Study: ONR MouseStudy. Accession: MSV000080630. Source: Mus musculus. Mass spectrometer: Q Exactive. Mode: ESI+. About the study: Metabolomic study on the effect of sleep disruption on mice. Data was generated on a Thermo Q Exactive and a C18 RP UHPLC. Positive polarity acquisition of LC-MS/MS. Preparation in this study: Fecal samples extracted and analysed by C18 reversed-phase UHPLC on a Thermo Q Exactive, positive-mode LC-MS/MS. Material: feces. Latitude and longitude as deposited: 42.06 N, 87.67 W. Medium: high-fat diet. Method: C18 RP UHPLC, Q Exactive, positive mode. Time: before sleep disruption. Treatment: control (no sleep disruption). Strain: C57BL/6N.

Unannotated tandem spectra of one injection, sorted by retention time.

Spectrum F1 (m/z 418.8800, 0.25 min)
dominant (>50%): 90.977 | major (15-50%): 169.986,214.006,220.934,237.070,282.905,350.892 | minor (4-15%): 84.081,129.102,130.087,238.069,281.993,288.921,300.915,351.048,389.922 | trace (<4%): 106.951,147.113,215.965,232.928,283.907,304.897,390.923

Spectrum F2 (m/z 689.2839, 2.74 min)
dominant (>50%): 344.173 | major (15-50%): 343.165,345.177 | minor (4-15%): 86.096,285.159,466.234,469.256,565.301,591.318,689.286 | trace (<4%): 83.085,180.102,271.143,299.140,440.218,467.237,468.249,592.317

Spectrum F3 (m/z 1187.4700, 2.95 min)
dominant (>50%): 335.236,460.250,478.263 | major (15-50%): 126.022,208.064,317.226,336.240,353.249,479.266,496.271,514.283 | minor (4-15%): 193.913,209.133,227.142,235.149,253.159,461.257,497.280,829.494,1109.913 | trace (<4%): 52.983,217.035

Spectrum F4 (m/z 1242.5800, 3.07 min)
dominant (>50%): 462.267 | major (15-50%): 126.022,227.144,319.242,337.252,463.270,480.277,498.288 | minor (4-15%): 208.064,213.162,338.257,499.292 | trace (<4%): 70.066,74.875,85.065,159.117,209.133,233.063,327.845,481.279,533.329

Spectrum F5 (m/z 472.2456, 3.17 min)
dominant (>50%): 180.102 | major (15-50%): 303.169,347.160 | minor (4-15%): 86.097,124.076,168.066,181.106,304.174,346.148,348.164 | trace (<4%): 81.070,93.070,95.086,100.112,107.085,109.101,121.101,159.117,173.132,210.149,472.239

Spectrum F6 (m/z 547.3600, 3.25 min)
dominant (>50%): 547.361 | minor (4-15%): 210.149 | trace (<4%): 69.070,70.065,81.070,86.097,90.051,93.070,100.112,114.091,120.081,121.101,133.101,133.120,166.133,203.143,211.761,223.147,447.309

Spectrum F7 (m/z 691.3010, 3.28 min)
dominant (>50%): 180.102 | major (15-50%): 399.122,470.265 | minor (4-15%): 181.105,275.139,301.154,345.180,400.125,471.268 | trace (<4%): 126.091,166.087,302.158,305.185,346.185,536.235

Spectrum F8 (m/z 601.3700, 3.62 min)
dominant (>50%): 148.004,486.264,601.372 | major (15-50%): 299.139,504.277 | minor (4-15%): 81.070,126.022,128.071,210.149,467.287 | trace (<4%): 70.065,72.019,84.916,100.112,119.007,119.086,121.101,123.080,133.101,134.901,187.148,409.387,421.112,465.288

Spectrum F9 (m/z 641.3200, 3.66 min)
dominant (>50%): 180.102 | major (15-50%): 124.076,162.091,206.081,280.119,303.170,308.112,398.207 | minor (4-15%): 86.097,140.068,166.087,181.105,208.097,210.150,301.154,304.172,393.165,543.260,556.970 | trace (<4%): 125.079,134.098,137.169,192.102,216.103,244.097,262.108,273.158,274.129,275.140,305.115,349.114,399.213,507.468,542.253,600.531,609.143

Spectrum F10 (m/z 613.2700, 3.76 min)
dominant (>50%): 180.102,462.267 | major (15-50%): 126.022,181.105,319.241,337.253,463.271,480.277,498.287 | minor (4-15%): 107.086,159.117,185.132,199.147,208.064,209.132,213.164,227.144,227.180,320.245,338.255,481.281,499.293,516.298 | trace (<4%): 81.070,119.086,145.101,211.148,225.164,228.147,241.195,305.185

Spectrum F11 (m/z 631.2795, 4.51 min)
dominant (>50%): 347.128 | major (15-50%): 140.068,329.116,365.138,631.276 | minor (4-15%): 222.044,240.054,330.119,348.131,359.128,508.213 | trace (<4%): 180.102,224.060,254.070,341.118,366.145,374.933,383.126,459.040

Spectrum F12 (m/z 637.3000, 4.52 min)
dominant (>50%): 224.066,335.134 | major (15-50%): 313.152,336.138,347.134 | minor (4-15%): 108.982,120.059,140.068,180.102,203.988,211.058,212.065,225.068,377.014,379.905,410.862,447.899,637.298 | trace (<4%): 56.960
